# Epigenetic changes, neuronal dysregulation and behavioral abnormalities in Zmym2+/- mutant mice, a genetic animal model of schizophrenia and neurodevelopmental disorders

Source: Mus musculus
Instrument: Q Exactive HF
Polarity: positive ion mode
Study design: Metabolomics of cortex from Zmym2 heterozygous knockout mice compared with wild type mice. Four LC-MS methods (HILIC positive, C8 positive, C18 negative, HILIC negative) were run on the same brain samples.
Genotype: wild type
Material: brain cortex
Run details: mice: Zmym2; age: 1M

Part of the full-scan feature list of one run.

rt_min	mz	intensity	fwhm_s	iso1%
3.18	158.027	3.2e5	12	-
3.21	198.186	2.3e6	1	-
3.21	114.067	7.6e5	3	-
3.21	126.092	3.0e5	1	-
3.21	179.128	1.8e6	5	-
3.21	299.233	9.6e5	14	-
3.21	103.075	3.6e5	12	-
3.22	245.077	1.0e6	5	-
3.22	196.170	1.4e6	6	-
3.22	123.092	6.3e5	3	-
3.22	196.155	3.5e5	4	-
3.24	245.077	1.2e6	1	-
3.25	123.092	5.7e5	1	-
3.26	114.067	7.8e5	2	-
3.27	196.155	3.6e5	9	-
3.27	179.128	1.7e6	10	9
3.27	302.065	1.5e6	7	-
3.29	245.077	1.4e6	5	-
3.29	158.027	3.1e5	17	-
3.30	123.092	6.1e5	7	8
3.30	100.076	2.7e6	12	-
3.30	74.097	3.4e5	7	-
3.30	199.189	3.2e5	6	-
3.31	114.067	8.4e5	4	-
3.31	126.092	3.5e5	2	-
3.32	196.170	1.3e6	3	-
3.32	198.186	2.3e6	3	-
3.32	221.121	1.6e6	2	-
3.34	245.077	1.6e6	2	-
3.36	798.645	2.7e5	18	50
3.38	114.066	8.1e5	6	-
3.39	114.038	2.8e5	20	-
3.40	223.154	1.5e6	6	-
3.41	125.071	1.0e6	11	-
3.42	123.092	6.4e5	11	-
3.42	223.154	1.7e6	1	-
3.42	302.065	2.1e6	11	-
3.42	304.062	7.2e5	17	12
3.43	512.416	2.9e5	21	30
3.44	323.109	2.8e5	20	13
3.45	100.076	2.6e6	4	-
3.46	125.071	1.1e6	15	-
3.49	100.076	2.5e6	3	-
3.49	196.170	1.3e6	12	-
3.50	100.076	2.6e6	1	-
3.50	198.186	2.2e6	8	-
3.51	245.077	8.9e5	9	-
3.51	125.091	6.0e5	13	-
3.54	266.104	5.0e5	10	10
3.56	100.076	2.3e6	2	-
3.59	192.069	5.5e5	12	-
3.60	223.154	2.7e6	15	11
3.60	114.067	8.6e5	13	-
3.60	208.064	4.6e5	15	-
3.61	113.035	2.5e6	1	-
3.62	250.988	4.7e5	28	-
3.63	123.092	6.0e5	5	-
3.63	192.069	4.4e5	4	-
3.65	257.222	2.9e6	8	-
3.65	165.112	2.0e6	7	-
3.65	86.060	2.8e5	39	-
3.66	100.076	2.2e6	1	-
3.67	113.035	1.7e6	3	-
3.68	207.124	2.7e5	32	11
3.68	196.170	1.2e6	3	-
3.68	123.092	6.4e5	11	-
3.68	258.226	4.5e5	13	-
3.70	114.092	7.9e5	8	-
3.72	147.102	2.8e5	17	-
3.72	100.076	2.4e6	1	-
3.72	165.112	2.2e6	4	-
3.72	198.186	2.0e6	4	-
3.72	196.170	1.2e6	1	-
3.72	182.139	5.9e5	17	-
3.72	89.060	4.2e5	17	-
3.75	153.041	2.9e6	2	-
3.75	114.092	7.6e5	5	7
3.80	159.051	6.4e5	15	-
3.82	193.088	4.9e5	5	-
3.82	115.051	4.8e5	12	-
3.82	309.151	4.2e5	10	-
3.83	123.056	2.3e6	1	-
3.85	310.147	8.0e5	9	-
3.85	198.186	2.0e6	1	-
3.85	196.170	1.1e6	1	-
3.85	336.053	2.8e5	12	-
3.85	100.076	2.3e6	1	-
3.87	193.088	8.2e5	2	-
3.87	247.093	6.5e5	15	-
3.87	338.050	5.5e5	14	-
3.87	115.051	4.9e5	4	-
3.87	340.047	3.9e5	13	-
3.87	198.185	2.0e6	1	-
3.88	709.073	3.0e5	10	-
3.88	209.139	6.6e5	3	-
3.89	123.053	2.0e6	1	-
3.89	123.030	2.9e5	2	-
3.89	314.088	2.5e6	8	4
3.89	210.115	2.0e6	5	-
3.89	313.092	1.4e6	6	-
3.89	208.099	1.3e6	5	8
3.89	193.088	1.2e6	3	6
3.89	308.132	1.0e6	11	12
3.89	114.067	8.3e5	27	-
3.89	414.121	7.5e5	9	10
3.89	307.135	5.7e5	11	-
3.89	715.064	5.2e5	10	8
3.89	209.118	4.9e5	4	-
3.89	266.104	3.8e5	5	-
3.89	207.102	3.6e5	5	-
3.89	154.038	3.0e5	8	-
3.89	192.092	2.9e5	5	-
3.91	124.053	2.5e6	1	-
3.91	713.067	7.1e5	9	-
3.91	413.125	5.1e5	10	-
3.91	446.054	3.3e5	10	-
3.92	711.070	5.8e5	9	-
3.92	717.061	3.2e5	10	-
3.92	444.057	3.1e5	10	-
3.92	206.102	7.5e5	7	-
3.92	79.042	6.3e5	3	-
3.93	359.254	8.4e5	8	-
3.93	80.049	5.9e5	3	-
3.93	176.056	4.0e5	6	-
3.94	399.347	3.8e5	6	-
3.94	148.061	3.8e5	9	-
3.94	275.106	3.6e5	14	-
3.95	175.023	4.4e5	6	-
3.97	80.049	8.1e5	2	-
3.97	631.122	8.6e5	6	23
3.97	118.065	2.8e5	51	-
3.98	211.189	3.1e5	4	-
3.98	78.034	2.8e5	5	-
3.99	79.042	8.5e5	4	-
3.99	119.061	3.8e5	8	-
3.99	100.076	2.5e6	2	-
3.99	198.185	2.2e6	4	-
4.00	325.248	3.4e5	9	-
4.00	168.123	2.1e6	3	-
4.01	210.142	5.2e5	12	-
4.01	80.049	8.5e5	4	-
4.02	315.227	2.7e5	11	-
4.02	198.185	2.3e6	3	-
4.03	100.076	2.4e6	1	-
4.03	279.137	3.3e5	13	-
4.04	345.238	9.0e5	8	-
4.04	149.074	5.2e5	12	-
4.05	196.170	1.4e6	12	-
4.05	140.107	4.2e5	43	-
4.06	198.185	2.2e6	2	-
4.07	158.081	1.2e6	3	-
4.07	166.098	1.3e6	14	-
4.08	89.060	1.3e6	6	-
4.08	125.071	1.6e6	25	-
4.09	159.082	3.0e5	10	-
4.09	124.053	1.8e6	2	-
4.09	133.086	1.0e6	9	7
4.10	173.079	7.6e5	8	-
4.10	100.076	2.7e6	4	-
4.10	158.081	1.5e6	2	-
4.10	196.170	1.4e6	4	-
4.10	89.060	1.4e6	1	-
4.10	196.155	4.9e5	9	-
4.10	125.071	1.7e6	1	-
4.10	152.100	9.8e5	3	-
4.12	198.185	2.4e6	4	-
4.12	114.067	8.1e5	1	-
4.13	125.071	1.7e6	1	-
4.13	89.060	1.3e6	3	-
4.13	100.076	2.6e6	2	-
4.14	158.081	1.7e6	3	-
4.14	114.067	7.3e5	1	-
4.15	125.071	1.8e6	2	-
4.15	196.170	1.4e6	7	-
4.15	191.049	9.4e5	6	7
4.15	133.086	5.9e5	2	-
4.16	166.098	1.4e6	7	-
4.17	250.093	1.9e6	9	11
4.17	204.087	3.9e5	3	-
4.17	114.092	3.0e5	2	-
4.18	100.076	2.6e6	6	-
4.18	284.207	3.0e5	10	-
4.18	207.124	2.7e5	15	-
4.19	158.081	1.0e6	2	-
4.19	124.059	3.0e6	1	-
4.19	118.065	2.8e5	4	-
4.20	158.027	4.2e5	39	-
4.20	114.067	7.5e5	2	-
4.21	139.050	7.8e5	3	-
4.21	267.180	7.1e5	11	-
4.21	86.060	6.0e5	2	-
4.23	125.071	2.0e6	2	-
4.24	204.087	6.2e5	2	-
4.24	140.107	3.6e5	2	-
4.24	121.040	3.1e5	4	-
4.25	223.988	5.1e5	48	-
4.25	132.077	2.8e5	15	-
4.26	147.077	3.5e5	2	-
4.26	166.098	1.6e6	6	10
4.26	86.060	5.4e5	22	-
4.26	158.027	4.2e5	3	-
4.27	176.056	3.3e5	1	-
4.27	118.065	2.9e5	3	-
4.27	125.071	1.9e6	1	-
4.28	114.067	7.8e5	6	-
4.28	204.087	7.2e5	4	-
4.28	191.049	6.0e5	8	-
4.28	226.069	4.6e5	4	10
4.28	287.233	4.4e5	6	16
4.28	147.077	3.7e5	23	-
4.28	100.076	2.4e6	2	-
4.28	196.170	1.3e6	3	-
4.28	144.066	5.2e5	9	-
4.29	134.045	1.5e6	1	-
4.29	198.185	2.3e6	2	-
4.29	114.092	3.5e5	67	-
4.30	130.050	5.3e5	2	-
4.30	104.071	3.3e5	17	-
4.31	116.035	4.0e5	1	-
4.31	206.103	3.5e5	5	-
4.31	100.076	2.1e6	2	-
4.32	125.071	1.5e6	4	-
4.32	166.098	1.3e6	2	-
4.32	124.059	9.3e5	1	-
4.32	114.066	8.9e5	1	-
4.32	123.092	5.1e5	1	-
4.33	361.273	1.4e6	3	26
4.34	135.048	1.1e6	2	-
4.34	100.076	2.7e6	5	-
4.34	198.185	2.3e6	3	-
4.34	196.170	1.3e6	4	-
4.34	206.102	3.9e5	4	15
4.35	338.342	1.1e6	1	-
4.35	124.059	1.0e6	5	-
4.35	74.024	4.4e5	1	-
4.35	196.126	1.4e6	1	-
4.36	116.034	2.6e6	2	-
4.36	135.048	1.8e6	1	-
4.37	74.024	6.4e5	1	-
4.37	158.041	4.5e5	2	-
4.38	137.046	3.9e5	6	-
4.39	212.053	1.6e6	2	-
4.39	199.189	3.4e5	22	-
4.39	337.273	3.4e5	5	24
4.40	148.061	1.5e6	5	-
4.40	212.149	1.1e6	9	-
4.40	136.062	8.3e5	6	-
4.40	176.049	7.2e5	2	9
4.40	604.241	3.5e5	7	-
4.40	176.051	1.3e6	2	5
4.40	133.086	4.0e5	9	-
4.41	582.259	4.5e5	7	-
4.41	212.053	1.9e6	2	-
4.41	176.046	3.8e5	1	-
4.41	176.064	2.9e5	2	-
4.42	176.051	1.4e6	3	-
4.42	70.029	1.1e6	2	-
4.42	74.024	8.1e5	3	-
4.42	89.060	3.4e5	8	-
4.43	214.011	2.4e6	6	-
4.43	172.061	2.3e6	3	-
4.43	373.085	9.9e5	14	-
4.43	118.065	4.8e5	8	-
4.44	254.033	2.2e6	8	-
4.44	236.022	5.0e5	3	-
4.44	400.020	4.9e5	12	16
4.44	153.041	3.6e5	9	-
4.44	575.069	3.1e5	7	-
4.44	154.061	3.0e5	5	-
4.44	74.024	9.4e5	1	-
4.44	340.292	2.8e5	3	-
4.45	214.011	2.5e6	8	-
4.45	70.029	1.1e6	2	5
4.45	126.092	4.4e5	22	-
4.46	339.289	1.1e6	4	-
4.47	276.014	1.6e6	12	-
4.47	177.053	8.1e5	10	-
4.47	160.049	6.6e5	10	-
4.47	351.103	6.3e5	9	-
4.47	98.024	4.9e5	8	-
4.47	100.076	2.7e6	6	8
4.47	220.082	4.1e5	10	-
4.47	291.988	3.2e5	11	-
4.47	176.099	3.2e5	6	-
4.47	331.259	2.8e5	5	-
4.47	158.049	5.1e5	6	-
4.48	148.060	2.6e6	6	6
4.48	70.029	1.3e6	3	-
4.48	74.024	1.0e6	4	-
4.48	84.044	8.6e5	10	-
4.48	153.066	7.1e5	6	-
4.48	176.013	3.4e5	9	-
4.48	104.071	6.5e5	13	-
4.48	158.048	4.7e5	3	-
4.48	176.012	2.7e5	8	-
4.49	114.066	1.1e6	10	-
4.49	312.004	9.2e5	18	-
4.49	405.022	4.6e5	16	19
4.49	158.027	9.2e5	9	-
4.49	123.092	6.3e5	13	-
4.50	198.185	2.3e6	4	-
4.51	176.058	1.9e6	4	8
4.51	285.083	3.0e5	10	-
4.51	125.071	1.3e6	8	-
4.51	176.060	1.1e6	5	14
4.52	114.066	8.4e5	1	6
4.52	198.040	4.6e5	3	-
4.52	191.075	1.3e6	10	14
4.52	70.029	7.0e5	2	-
4.52	199.041	2.2e6	2	-
4.52	242.064	4.1e5	10	-
4.52	118.087	3.9e5	9	-
4.53	116.035	3.0e6	4	-
4.53	125.071	1.3e6	1	-
4.53	114.066	9.6e5	1	-
4.53	176.051	8.8e5	2	-
4.53	253.165	7.6e5	8	-
4.53	173.064	3.4e5	9	-
4.54	148.061	2.4e6	6	-
4.54	132.077	5.4e5	18	-
4.54	100.076	2.4e6	1	-
4.54	70.029	5.1e5	3	-
4.54	176.062	4.7e5	4	-
4.55	114.067	1.2e6	4	-
4.55	270.191	3.4e5	8	-
4.56	125.071	1.3e6	2	-
4.56	166.098	1.1e6	10	-
4.56	100.076	2.5e6	3	-
4.56	228.027	5.8e5	10	15
4.58	159.048	8.5e5	2	-
4.59	118.065	6.2e5	9	-
4.59	195.123	5.7e5	8	-
4.60	158.027	1.0e6	6	-
4.60	180.033	5.9e5	5	7
4.60	104.071	4.6e5	1	-
4.60	140.107	4.9e5	23	-
4.61	141.000	4.8e5	18	-
4.62	114.067	8.1e5	1	-
4.62	180.033	5.9e5	2	-
4.62	263.074	4.1e5	6	11
4.63	177.059	1.2e6	3	-
4.63	216.086	8.5e5	20	-
4.63	123.092	4.4e5	4	-
4.64	123.056	2.0e6	2	-
4.64	88.039	8.2e5	2	-
4.64	141.001	4.6e5	2	-
4.64	196.170	1.1e6	2	-
4.65	125.071	1.7e6	5	-
4.65	118.065	6.8e5	4	-
4.66	125.071	1.8e6	1	-
4.66	196.170	1.2e6	2	-
4.66	126.092	3.0e5	3	-
4.67	198.185	2.1e6	2	-
4.67	123.092	5.1e5	1	-
4.68	627.534	1.3e6	3	46
4.68	625.519	3.8e5	3	45
4.69	100.076	2.4e6	4	-
4.69	196.170	1.2e6	2	-
4.69	114.067	8.5e5	10	-
4.69	140.107	4.0e5	3	-
4.69	623.503	2.7e5	3	49
4.69	123.056	2.5e6	3	-
4.69	198.185	2.0e6	1	-
4.69	141.001	5.0e5	3	-
4.69	123.092	4.9e5	1	-
4.69	195.088	3.1e5	13	-
4.70	599.504	1.6e6	3	43
4.70	125.071	2.0e6	3	-
4.70	788.543	1.3e6	3	44
4.70	140.107	4.0e5	3	-
4.71	793.499	3.1e5	3	43
4.71	158.045	1.7e6	3	-
4.71	130.050	7.1e5	3	-
4.72	104.071	2.9e5	4	-
4.72	100.076	2.5e6	3	-
4.72	198.185	2.1e6	3	-
4.72	196.170	1.2e6	3	-
4.72	166.098	9.0e5	5	-
4.72	123.092	5.1e5	2	-
4.72	132.077	2.7e5	3	-
4.73	125.071	1.8e6	2	-
4.74	123.056	2.5e6	3	-
4.74	139.050	9.7e5	3	-
4.74	288.290	8.1e5	11	-
4.74	118.065	6.1e5	6	-
4.74	603.535	3.6e5	4	46
4.76	141.001	4.5e5	4	9
4.76	140.107	4.1e5	2	-
4.77	766.558	2.6e6	3	45
4.77	139.050	9.4e5	2	7
4.77	749.532	8.9e5	3	44
4.77	771.515	5.6e5	8	44
4.79	377.145	7.0e5	8	-
4.79	139.050	8.8e5	3	-
4.79	551.504	3.2e5	3	35
4.80	100.076	2.4e6	4	-
4.82	141.001	4.6e5	4	-
4.82	198.038	1.9e6	4	7
4.82	123.092	5.4e5	6	-
4.83	114.066	7.5e5	2	-
